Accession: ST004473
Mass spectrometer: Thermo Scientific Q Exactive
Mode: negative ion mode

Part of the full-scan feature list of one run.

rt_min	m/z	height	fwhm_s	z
11.18	220.946	2.2e5	4	-
11.19	185.159	8.7e5	2	-
11.19	248.200	2.1e5	2	-
11.19	196.054	1.2e6	33	-
11.19	389.121	7.5e5	27	-
11.19	127.897	5.6e5	12	-
11.20	116.973	2.7e5	3	-
11.20	92.006	2.3e5	2	-
11.20	194.963	2.0e5	7	-
11.20	131.044	4.5e5	34	-
11.20	126.905	4.2e5	3	-
11.20	304.061	2.3e5	8	-
11.20	174.038	2.1e5	36	-
11.21	119.017	9.3e5	8	-
11.21	184.994	8.5e5	2	-
11.21	248.197	2.7e5	5	-
11.21	289.050	2.3e5	44	-
11.22	185.157	1.0e6	3	-
11.22	91.031	6.5e5	6	-
11.22	245.221	5.4e5	4	-
11.22	207.058	2.9e5	45	-
11.22	221.158	2.8e5	5	-
11.22	92.063	2.5e5	3	-
11.22	253.067	2.5e5	9	-
11.23	273.053	4.6e5	7	-
11.23	184.978	3.7e5	6	-
11.23	223.056	3.5e5	7	-
11.23	267.079	1.0e6	40	-
11.23	165.040	6.9e5	37	-
11.23	126.905	3.6e5	2	-
11.24	252.074	5.3e5	7	1
11.24	128.072	4.1e5	31	-
11.24	197.055	3.0e5	27	-
11.24	92.063	1.9e5	1	-
11.24	116.032	3.0e5	3	-
11.24	92.006	2.5e5	3	-
11.25	184.996	1.1e6	3	-
11.25	222.047	8.6e5	36	-
11.25	244.975	5.4e5	3	-
11.25	148.052	4.5e5	26	-
11.25	220.948	3.2e5	3	-
11.25	247.947	2.7e5	3	-
11.25	187.061	2.2e5	9	-
11.25	145.030	2.7e5	28	-
11.25	117.929	2.5e5	44	-
11.25	207.081	2.4e5	8	-
11.26	437.154	1.0e6	8	1
11.26	116.973	2.8e5	4	-
11.26	202.072	2.6e5	8	-
11.26	285.002	5.9e5	43	1
11.26	459.136	2.5e5	8	-
11.27	187.080	1.3e6	34	-
11.27	75.009	6.9e5	3	-
11.27	116.111	2.6e5	3	-
11.28	117.038	8.3e5	21	-
11.28	156.027	4.6e5	44	-
11.29	143.024	1.0e6	43	-
11.29	245.220	5.9e5	4	-
11.29	73.020	3.9e5	33	-
11.29	221.158	2.9e5	4	-
11.29	90.019	1.5e6	33	-
11.29	115.040	8.1e5	14	-
11.29	91.031	6.8e5	2	-
11.29	248.197	2.8e5	3	-
11.29	144.067	1.9e5	10	-
11.30	89.043	1.4e6	21	-
11.30	166.062	8.2e5	33	-
11.30	316.171	1.9e5	32	-
11.30	119.017	8.1e5	2	-
11.30	100.031	7.7e5	33	-
11.30	148.044	4.0e5	4	-
11.31	203.056	3.2e5	39	-
11.31	106.041	2.3e5	3	-
11.31	116.032	2.3e5	4	-
11.31	453.163	3.1e5	30	-
11.31	220.949	2.9e5	4	-
11.31	87.027	2.9e5	29	-
11.31	247.946	2.6e5	2	-
11.32	231.082	4.7e5	29	-
11.32	363.099	1.9e5	7	-
11.32	179.056	1.1e6	34	-
11.32	393.142	3.5e5	36	-
11.32	205.051	2.9e5	37	-
11.33	127.897	5.3e5	6	-
11.33	211.073	3.0e5	31	-
11.33	221.158	2.9e5	4	-
11.33	248.195	2.6e5	2	-
11.33	145.030	2.6e5	2	-
11.33	233.103	2.3e5	8	-
11.33	243.091	2.1e5	28	-
11.34	239.077	6.1e5	30	1
11.34	377.147	4.1e5	34	-
11.34	373.164	3.0e5	26	-
11.34	119.017	8.6e5	2	-
11.34	223.057	3.2e5	6	-
11.35	246.101	1.4e6	33	-
11.35	148.044	3.1e5	9	-
11.35	189.077	2.3e5	9	-
11.35	564.230	4.0e5	31	-
11.35	191.020	3.3e5	45	-
